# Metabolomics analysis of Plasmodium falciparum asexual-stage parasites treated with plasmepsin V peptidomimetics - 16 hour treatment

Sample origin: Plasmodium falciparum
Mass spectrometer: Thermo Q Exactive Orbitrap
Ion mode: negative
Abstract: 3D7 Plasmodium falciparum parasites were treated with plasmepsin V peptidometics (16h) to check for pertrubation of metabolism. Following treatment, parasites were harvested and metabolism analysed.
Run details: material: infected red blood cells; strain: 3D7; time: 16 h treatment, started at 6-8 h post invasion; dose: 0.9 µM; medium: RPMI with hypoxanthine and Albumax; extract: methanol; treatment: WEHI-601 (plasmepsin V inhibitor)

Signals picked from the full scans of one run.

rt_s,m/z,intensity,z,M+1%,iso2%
355,957.656,1.1e5,-,-,-
355,738.114,8.2e4,-,-,-
356,242.948,2.4e5,-,-,-
356,613.299,1.1e5,-,-,-
356,727.781,8.9e4,-,-,-
356,895.369,8.1e4,-,-,-
356,792.246,7.6e4,-,-,-
356,789.550,5.4e4,-,-,-
357,979.638,5.9e4,-,-,-
358,163.964,6.4e4,-,-,-
359,198.984,1.1e5,-,-,-
359,992.694,6.5e4,-,-,-
359,1071.979,6.3e4,-,-,-
359,235.170,5.3e4,-,-,-
360,683.441,2.0e5,-,-,-
360,122.977,9.1e4,-,-,-
360,85.027,8.9e4,-,-,-
360,944.024,6.9e4,-,-,-
360,100.992,6.5e4,-,-,-
361,897.712,2.3e5,-,-,-
361,758.776,9.7e4,-,-,-
361,747.790,9.4e4,-,-,-
361,548.827,7.3e4,-,-,-
362,789.408,1.5e5,-,-,-
362,772.246,7.2e4,-,-,-
362,718.533,7.0e4,-,-,-
363,895.655,6.0e4,-,-,-
363,719.099,5.8e4,-,-,-
364,154.994,1.2e5,-,-,-
364,1089.638,8.9e4,-,-,-
364,282.940,8.9e4,-,-,-
364,633.298,8.6e4,-,-,-
364,144.046,7.8e4,-,-,-
364,580.314,7.4e4,-,-,-
365,353.049,1.9e5,-,-,-
365,294.938,7.9e4,-,-,-
365,811.764,7.8e4,-,-,-
365,842.559,5.3e4,-,-,-
365,613.299,1.1e5,-,-,-
365,979.343,7.4e4,-,-,-
365,100.993,7.2e4,-,-,-
365,836.545,6.7e4,-,-,-
366,188.971,1.7e5,-,-,-
366,813.737,1.2e5,-,-,-
366,122.983,1.2e5,-,-,-
366,560.316,9.2e4,-,-,-
366,100.998,8.5e4,-,-,-
366,682.125,8.2e4,-,-,-
366,122.950,6.7e4,-,-,-
366,754.422,6.0e4,-,-,-
366,845.728,5.9e4,-,-,-
367,557.843,7.9e4,-,-,-
367,889.703,7.5e4,-,-,-
367,228.901,7.4e4,-,-,-
368,901.702,7.4e4,-,-,-
368,853.757,6.9e4,-,-,-
369,728.560,1.3e5,-,-,-
369,1001.335,6.9e4,-,-,-
369,791.596,6.9e4,-,-,-
370,855.727,9.0e4,-,-,-
370,325.904,6.9e4,-,-,-
370,906.738,6.6e4,-,-,-
371,188.911,1.4e5,-,-,-
371,599.834,1.2e5,-,-,-
371,504.860,9.0e4,-,-,-
371,122.953,8.9e4,-,-,-
371,122.985,7.3e4,-,-,-
371,722.515,7.2e4,-,-,-
371,377.983,5.8e4,-,-,-
372,966.014,9.2e4,-,-,-
372,580.815,6.6e4,-,-,-
372,774.547,5.9e4,-,-,-
373,136.983,1.0e5,-,-,-
373,129.092,6.4e4,-,-,-
373,789.549,6.0e4,-,-,-
373,878.211,5.6e4,-,-,-
374,674.798,1.4e5,-,-,-
374,515.850,1.3e5,-,-,-
374,652.790,9.1e4,-,-,-
375,158.991,1.7e5,-,-,-
375,780.762,1.2e5,-,-,-
375,122.977,9.0e4,-,-,-
375,580.315,8.7e4,-,-,-
375,228.913,8.6e4,-,-,-
375,800.774,7.3e4,-,-,-
375,727.781,6.4e4,-,-,-
375,1120.631,5.9e4,-,-,-
376,1089.640,7.4e4,-,-,-
376,178.096,5.8e4,-,-,-
377,643.797,1.3e5,-,-,-
377,652.814,8.0e4,-,-,-
377,835.531,6.0e4,-,-,-
378,738.113,9.5e4,-,-,-
379,663.807,1.2e5,-,-,-
379,91.639,7.8e4,-,-,-
379,719.096,7.1e4,-,-,-
380,754.085,1.7e5,-,-,-
380,960.676,7.6e4,-,-,-
380,772.247,7.4e4,-,-,-
380,652.793,6.9e4,-,-,-
381,802.743,2.5e5,-,-,-
381,673.484,7.0e4,-,-,-
381,811.764,6.1e4,-,-,-
382,838.057,1.2e5,-,-,-
382,686.281,1.2e5,-,-,-
382,560.316,9.4e4,-,-,-
382,695.466,7.4e4,-,-,-
382,825.228,6.4e4,-,-,-
382,939.706,6.1e4,-,-,-
383,621.816,1.8e5,-,-,-
383,601.806,1.7e5,-,-,-
383,860.050,1.6e5,-,-,-
383,970.689,1.4e5,-,-,-
383,886.730,9.4e4,-,-,-
383,188.916,9.0e4,-,-,-
383,420.877,7.7e4,-,-,-
383,228.901,6.1e4,-,-,-
384,85.027,1.1e5,-,-,-
384,779.580,6.3e4,-,-,-
385,613.801,1.9e5,-,-,-
385,683.774,6.6e4,-,-,-
386,633.297,7.7e4,-,-,-
387,758.776,8.7e4,-,-,-
387,661.452,6.0e4,-,-,-
388,983.674,1.7e5,-,-,-
388,749.763,1.2e5,-,-,-
388,1142.617,1.0e5,-,-,-
388,686.281,9.4e4,-,-,-
388,739.762,7.8e4,-,-,-
388,845.230,7.1e4,-,-,-
389,188.968,1.3e5,-,-,-
389,228.970,1.0e5,-,-,-
389,122.982,9.7e4,-,-,-
389,100.997,8.8e4,-,-,-
389,122.958,8.5e4,-,-,-
389,895.369,8.0e4,-,-,-
389,100.979,7.7e4,-,-,-
389,206.983,5.5e4,-,-,-
389,931.196,5.3e4,-,-,-
390,580.314,9.4e4,-,-,-
390,206.047,8.9e4,-,-,-
390,100.992,6.3e4,-,-,-
390,767.749,4.6e4,-,-,-
391,694.809,1.3e5,-,-,-
391,959.670,1.1e5,-,-,-
391,739.262,9.3e4,-,-,-
391,91.639,8.2e4,-,-,-
391,878.212,7.3e4,2,119,-
392,760.756,1.6e5,-,-,-
392,719.265,1.1e5,-,-,-
392,705.799,7.7e4,-,-,-
392,125.900,6.3e4,-,-,-
393,188.963,7.4e4,-,-,-
393,150.998,5.4e4,-,-,-
394,820.781,5.2e4,-,-,-
395,1098.656,1.3e5,-,-,-
395,1001.335,7.9e4,-,-,-
395,895.653,6.1e4,-,-,-
395,580.315,9.6e4,-,-,-
395,979.346,8.0e4,-,-,-
396,838.061,9.5e4,-,-,-
396,702.795,7.3e4,-,-,-
397,348.888,1.9e5,-,-,-
397,119.050,7.6e4,-,-,-
397,652.790,7.5e4,-,-,-
397,754.752,5.6e4,-,-,-
398,666.282,1.3e5,-,-,-
398,813.737,1.1e5,-,-,-
398,747.789,1.1e5,-,-,-
398,249.079,6.3e4,-,-,-
398,966.346,5.3e4,-,-,-
399,473.859,1.3e5,-,-,-
399,1003.673,9.1e4,-,-,-
399,580.815,8.5e4,-,-,-
399,972.682,5.9e4,-,-,-
399,719.096,5.7e4,-,-,-
399,1089.639,5.4e4,-,-,-
400,188.906,7.9e4,-,-,-
400,115.076,6.4e4,-,-,-
400,513.329,5.0e4,-,-,-
401,789.780,6.2e4,-,-,-
402,873.382,8.3e4,-,-,-
402,932.694,6.0e4,-,-,-
402,754.419,5.5e4,-,-,-
402,765.574,5.2e4,-,-,-
402,961.688,5.0e4,-,-,-
403,931.194,5.6e4,-,-,-
403,939.703,5.5e4,-,-,-
404,792.245,8.2e4,-,-,-
404,722.513,4.8e4,-,-,-
404,842.558,4.8e4,-,-,-
404,888.693,4.7e4,-,-,-
405,630.833,7.1e4,-,-,-
405,711.436,5.3e4,-,-,-
405,250.145,4.8e4,-,-,-
406,833.744,8.9e4,-,-,-
406,849.669,4.5e4,-,-,-
407,844.728,2.8e5,1,19,-
407,495.841,1.3e5,-,-,-
407,727.781,8.4e4,-,-,-
407,812.541,6.1e4,-,-,-
407,928.720,4.9e4,-,-,-
407,199.007,4.7e4,-,-,-
408,652.814,6.7e4,-,-,-
408,724.774,6.1e4,-,-,-
408,792.747,5.0e4,-,-,-
409,732.093,1.6e5,-,-,-
409,379.889,5.2e4,-,-,-
410,736.798,1.0e5,-,-,-
410,228.975,7.1e4,-,-,-
410,903.719,7.1e4,-,-,-
410,122.984,5.9e4,-,-,-
410,887.692,5.7e4,-,-,-
410,746.756,5.6e4,-,-,-
410,100.998,5.2e4,-,-,-
411,122.977,8.0e4,-,-,-
411,641.826,7.1e4,-,-,-
411,290.029,5.0e4,-,-,-
411,170.997,4.7e4,-,-,-
411,228.902,4.5e4,-,-,-
412,284.268,7.4e4,-,-,-
412,1116.642,6.2e4,-,-,-
413,886.729,8.6e4,-,-,-
413,705.799,8.3e4,-,-,-
413,683.820,5.1e4,-,-,-
413,163.964,4.7e4,-,-,-
414,526.832,2.4e5,-,-,-
414,758.773,8.8e4,-,-,-
414,1056.652,6.5e4,-,-,-
414,739.513,5.4e4,-,-,-
414,966.013,5.4e4,-,-,-
415,792.244,7.8e4,-,-,-
415,108.996,7.0e4,-,-,-
415,294.938,4.9e4,-,-,-
415,772.745,4.9e4,-,-,-
416,683.773,5.2e4,-,-,-
417,297.153,9.4e4,-,-,-
417,694.809,8.8e4,-,-,-
417,739.762,6.3e4,-,-,-
417,178.095,5.9e4,-,-,-
417,939.708,5.4e4,-,-,-
417,193.123,5.4e4,-,-,-
417,1089.637,5.3e4,-,-,-
418,719.765,9.0e4,-,-,-
418,652.791,8.6e4,-,-,-
418,822.754,7.3e4,-,-,-
418,548.825,5.8e4,-,-,-
418,241.574,5.6e4,-,-,-
419,707.772,1.3e5,-,-,-
419,866.720,9.9e4,-,-,-
419,122.958,7.8e4,-,-,-
420,228.908,9.7e4,-,-,-
420,855.729,8.5e4,-,-,-
420,557.843,8.2e4,-,-,-
420,125.900,5.4e4,-,-,-
421,226.164,1.1e5,-,-,-
421,157.051,4.5e4,-,-,-
422,537.832,1.3e5,-,-,-
422,932.696,6.6e4,-,-,-
422,325.904,6.3e4,-,-,-
422,100.993,6.1e4,-,-,-
422,180.067,6.1e4,-,-,-
422,789.786,5.5e4,-,-,-
422,249.078,5.2e4,-,-,-
422,101.061,5.0e4,-,-,-
423,353.049,1.2e5,-,-,-
423,188.967,9.7e4,-,-,-
423,188.906,9.6e4,-,-,-
423,825.228,9.0e4,-,-,-
423,719.098,7.6e4,-,-,-
423,655.291,6.7e4,-,-,-
425,860.046,1.3e5,-,-,-
425,515.850,1.2e5,-,-,-
425,780.762,1.1e5,-,-,-
425,769.773,7.7e4,-,-,-
425,185.112,7.3e4,-,-,-
425,1003.671,7.2e4,-,-,-
425,122.958,7.1e4,-,-,-
425,420.877,7.0e4,-,-,-
425,727.779,6.7e4,-,-,-
425,1085.307,6.2e4,-,-,-
425,960.674,5.6e4,-,-,-
426,129.017,9.7e4,-,-,-
426,944.023,8.2e4,-,-,-
426,800.773,8.1e4,-,-,-
426,188.911,7.8e4,-,-,-
426,228.893,5.5e4,-,-,-
426,122.951,5.5e4,-,-,-
426,1015.678,5.3e4,-,-,-
426,100.973,5.1e4,-,-,-
426,122.981,4.8e4,-,-,-
427,368.384,2.5e5,2,60,-
427,767.417,1.5e5,-,-,-
427,950.692,1.3e5,-,-,-
427,826.731,1.1e5,-,-,-
427,716.789,9.9e4,-,-,-
427,838.061,8.8e4,-,-,-
427,560.317,7.6e4,2,69,-
427,648.118,7.5e4,-,-,-
427,845.230,7.1e4,-,-,-
427,714.508,6.1e4,-,-,-
427,895.369,6.0e4,-,-,-
427,294.938,5.9e4,-,-,-
428,401.370,2.7e5,-,-,-
428,696.778,2.0e5,-,-,-
428,789.406,1.0e5,-,-,-
428,747.790,8.2e4,-,-,-
428,188.917,6.0e4,-,-,-
428,702.794,5.6e4,-,-,-
428,928.718,5.5e4,-,-,-
428,379.890,5.1e4,-,-,-
429,864.730,7.8e4,-,-,-
429,739.762,6.1e4,-,-,-
429,966.014,5.9e4,-,-,-
429,282.940,5.5e4,-,-,-
429,633.800,5.2e4,-,-,-
429,746.756,5.2e4,-,-,-
430,295.406,1.3e5,-,-,-
430,663.807,1.2e5,-,-,-
430,652.818,9.9e4,-,-,-
430,613.300,9.3e4,-,-,-
430,312.011,5.9e4,-,-,-
430,103.413,5.0e4,-,-,-
431,758.777,8.8e4,-,-,-
431,1142.619,7.0e4,-,-,-
431,1120.633,4.8e4,-,-,-
432,303.909,1.4e5,-,-,-
432,610.826,1.2e5,-,-,-
433,654.789,2.7e5,-,-,-
433,655.291,5.8e4,-,-,-
435,504.860,5.9e4,-,-,-
435,630.835,5.0e4,-,-,-
436,431.868,2.2e5,-,-,-
436,683.819,7.6e4,-,-,-
436,1001.334,5.6e4,-,-,-
436,906.737,5.2e4,-,-,-
437,188.906,6.4e4,-,-,-
437,188.968,6.4e4,-,-,-
437,792.747,5.0e4,-,-,-
437,789.784,4.7e4,-,-,-
437,228.969,4.5e4,-,-,-
438,199.170,1.1e5,-,-,-
438,833.746,6.6e4,-,-,-
438,958.660,5.7e4,-,-,-
438,633.298,5.2e4,-,-,-
438,695.466,4.9e4,-,-,-
438,547.828,4.7e4,-,-,-
439,233.155,5.7e4,-,-,-
439,390.378,5.5e4,-,-,-
439,898.209,5.5e4,-,-,-
439,939.708,4.8e4,-,-,-
440,265.147,5.3e4,-,-,-
440,842.559,4.5e4,-,-,-
442,719.098,5.6e4,-,-,-
443,789.406,6.6e4,-,-,-
444,169.098,8.6e4,-,-,-
444,241.217,5.2e4,-,-,-
444,377.159,4.4e4,-,-,-
444,135.971,4.3e4,-,-,-
445,526.837,1.5e5,-,-,-
445,871.658,7.2e4,-,-,-
445,326.188,6.9e4,-,-,-
445,864.724,5.6e4,-,-,-
445,749.542,5.1e4,-,-,-
445,887.689,4.8e4,1,50,-
446,772.248,5.5e4,-,-,-
446,122.953,5.2e4,-,-,-
447,122.000,1.8e5,-,-,-
447,162.903,1.2e5,-,-,-
447,164.900,7.3e4,-,-,-
447,181.992,7.2e4,-,-,-
447,228.908,7.1e4,-,-,-
447,160.077,6.3e4,-,-,-
447,325.904,6.0e4,-,-,-
447,391.297,5.1e4,-,-,-
447,648.120,4.5e4,-,-,-
448,339.200,1.6e5,-,-,-
448,312.172,1.1e5,-,-,-
448,250.145,5.8e4,-,-,-
448,138.020,5.2e4,-,-,-
448,713.242,4.8e4,-,-,-
448,155.108,4.5e4,-,-,-
449,188.925,8.2e4,-,-,-
449,243.197,6.1e4,-,-,-
449,794.559,5.2e4,-,-,-
450,178.051,1.9e5,-,-,-
450,129.092,1.0e5,-,-,-
450,133.066,7.4e4,-,-,-
450,134.061,6.3e4,-,-,-
450,524.869,6.1e4,-,-,-
450,765.573,5.8e4,-,-,-
450,832.513,4.5e4,-,-,-
451,847.659,2.2e5,1,52,-
451,207.139,1.2e5,-,-,-
451,199.007,1.1e5,-,-,-
451,165.019,9.7e4,-,-,-
451,220.147,9.0e4,-,-,-
451,673.484,7.4e4,-,-,-
451,309.172,7.3e4,-,-,-
451,188.953,6.7e4,-,-,-
